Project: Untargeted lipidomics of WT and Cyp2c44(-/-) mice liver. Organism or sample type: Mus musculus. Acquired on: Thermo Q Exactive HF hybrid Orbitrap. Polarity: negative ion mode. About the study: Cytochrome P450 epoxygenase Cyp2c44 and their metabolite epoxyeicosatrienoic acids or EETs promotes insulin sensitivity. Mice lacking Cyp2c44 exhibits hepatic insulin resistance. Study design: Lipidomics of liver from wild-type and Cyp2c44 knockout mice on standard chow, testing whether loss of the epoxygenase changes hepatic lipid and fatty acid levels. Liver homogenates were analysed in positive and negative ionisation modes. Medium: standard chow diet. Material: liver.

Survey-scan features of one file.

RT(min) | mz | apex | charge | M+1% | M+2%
5.75 | 517.2669 | 2.2e5 | - | - | -
5.75 | 671.4735 | 2.1e5 | - | - | -
5.75 | 597.4031 | 2.1e5 | - | - | -
5.75 | 341.1612 | 2.1e5 | - | - | -
5.75 | 385.1884 | 2.1e5 | - | - | -
5.75 | 615.4463 | 2.1e5 | - | - | -
5.75 | 487.2557 | 2.0e5 | - | - | -
5.75 | 463.2190 | 2.0e5 | - | - | -
5.75 | 535.2759 | 2.0e5 | - | - | -
5.75 | 521.2606 | 2.0e5 | - | - | -
5.75 | 437.3271 | 1.9e5 | - | - | -
5.75 | 571.4230 | 1.9e5 | - | - | -
5.75 | 588.3313 | 1.8e5 | - | - | -
5.75 | 483.3346 | 1.8e5 | - | - | -
5.75 | 681.4586 | 1.8e5 | - | - | -
5.75 | 607.4235 | 1.8e5 | - | - | -
5.75 | 529.4122 | 1.8e5 | - | - | -
5.75 | 283.1552 | 1.7e5 | - | - | -
5.75 | 693.4949 | 1.7e5 | - | - | -
5.75 | 637.4322 | 1.7e5 | - | - | -
5.77 | 439.3800 | 7.4e5 | - | - | -
5.77 | 390.3020 | 7.1e5 | - | - | -
5.77 | 323.2597 | 5.9e5 | - | - | -
5.77 | 417.2868 | 3.1e5 | - | - | -
5.77 | 487.3197 | 2.0e5 | - | - | -
5.78 | 460.2897 | 7.7e5 | - | - | -
5.78 | 592.3262 | 1.4e5 | - | - | -
5.82 | 667.3081 | 3.5e5 | - | - | -
5.82 | 578.3448 | 2.2e5 | - | - | -
5.84 | 602.3483 | 7.5e5 | - | - | -
5.86 | 785.4104 | 8.0e5 | - | - | -
5.86 | 604.3260 | 3.1e5 | - | - | -
5.86 | 680.4159 | 2.8e5 | - | - | -
5.88 | 231.0877 | 1.2e6 | - | - | -
5.88 | 411.3125 | 8.7e5 | 1 | 25 | -
5.88 | 481.3542 | 6.9e5 | - | - | -
5.88 | 422.1413 | 6.7e5 | 1 | 34 | -
5.88 | 704.4147 | 4.4e5 | - | - | -
5.88 | 367.2862 | 4.0e5 | - | - | -
5.88 | 412.1121 | 3.5e5 | - | - | -
5.88 | 511.3052 | 3.2e5 | - | - | -
5.88 | 285.2439 | 2.6e5 | - | - | -
5.88 | 241.0721 | 2.5e5 | - | - | -
5.88 | 301.1666 | 2.5e5 | - | - | -
5.88 | 259.1554 | 2.3e5 | - | - | -
5.88 | 351.1219 | 2.1e5 | - | - | -
5.88 | 231.1241 | 1.7e5 | - | - | -
5.88 | 840.4677 | 1.7e5 | - | - | -
5.88 | 271.1918 | 1.7e5 | - | - | -
5.88 | 323.0911 | 1.6e5 | - | - | -
5.88 | 215.1291 | 1.6e5 | - | - | -
5.90 | 438.2996 | 1.4e6 | 1 | 31 | -
5.90 | 511.4010 | 1.3e6 | - | - | -
5.90 | 265.1483 | 1.0e6 | - | - | -
5.90 | 509.3854 | 9.6e5 | - | - | -
5.90 | 352.2864 | 9.4e5 | - | - | -
5.90 | 287.1143 | 8.6e5 | - | - | -
5.90 | 427.3435 | 8.3e5 | - | - | -
5.90 | 473.2835 | 8.1e5 | - | - | -
5.90 | 483.3697 | 8.1e5 | - | - | -
5.90 | 345.1563 | 7.7e5 | - | - | -
5.90 | 289.1300 | 7.7e5 | - | - | -
5.90 | 497.3856 | 7.6e5 | 1 | 29 | -
5.90 | 273.1347 | 7.6e5 | - | - | -
5.90 | 257.1035 | 7.5e5 | - | - | -
5.90 | 315.1459 | 7.3e5 | - | - | -
5.90 | 331.1407 | 7.2e5 | - | - | -
5.90 | 539.3963 | 7.2e5 | - | - | -
5.90 | 465.3591 | 7.0e5 | - | - | -
5.90 | 329.1614 | 7.0e5 | - | - | -
5.90 | 419.1934 | 6.9e5 | - | - | -
5.90 | 359.1720 | 6.5e5 | - | - | -
5.90 | 403.1982 | 6.4e5 | - | - | -
5.90 | 375.1669 | 6.3e5 | - | - | -
5.90 | 469.3541 | 6.0e5 | - | - | -
5.90 | 383.3174 | 5.9e5 | - | - | -
5.90 | 597.4376 | 5.9e5 | 1 | 39 | -
5.90 | 389.1829 | 5.7e5 | - | - | -
5.90 | 255.0878 | 5.5e5 | - | - | -
5.90 | 387.2033 | 5.5e5 | - | - | -
5.90 | 299.1143 | 5.4e5 | - | - | -
5.90 | 381.3382 | 5.2e5 | - | - | -
5.90 | 309.1746 | 5.1e5 | - | - | -
5.90 | 361.1516 | 5.1e5 | - | - | -
5.90 | 373.1875 | 4.9e5 | - | - | -
5.90 | 285.0986 | 4.9e5 | - | - | -
5.90 | 303.1092 | 4.8e5 | - | - | -
5.90 | 623.4529 | 4.8e5 | 1 | 45 | -
5.90 | 317.1613 | 4.8e5 | - | - | -
5.90 | 527.3966 | 4.8e5 | - | - | -
5.90 | 608.3207 | 4.7e5 | - | - | -
5.90 | 653.4636 | 4.6e5 | - | - | -
5.90 | 343.1407 | 4.6e5 | - | - | -
5.90 | 479.2810 | 4.5e5 | - | - | -
5.90 | 373.1514 | 4.5e5 | - | - | -
5.90 | 357.1566 | 4.4e5 | - | - | -
5.90 | 595.4223 | 4.4e5 | - | - | -
5.90 | 431.1930 | 4.4e5 | - | - | -
5.90 | 477.2346 | 4.3e5 | - | - | -
5.90 | 243.0876 | 4.3e5 | - | - | -
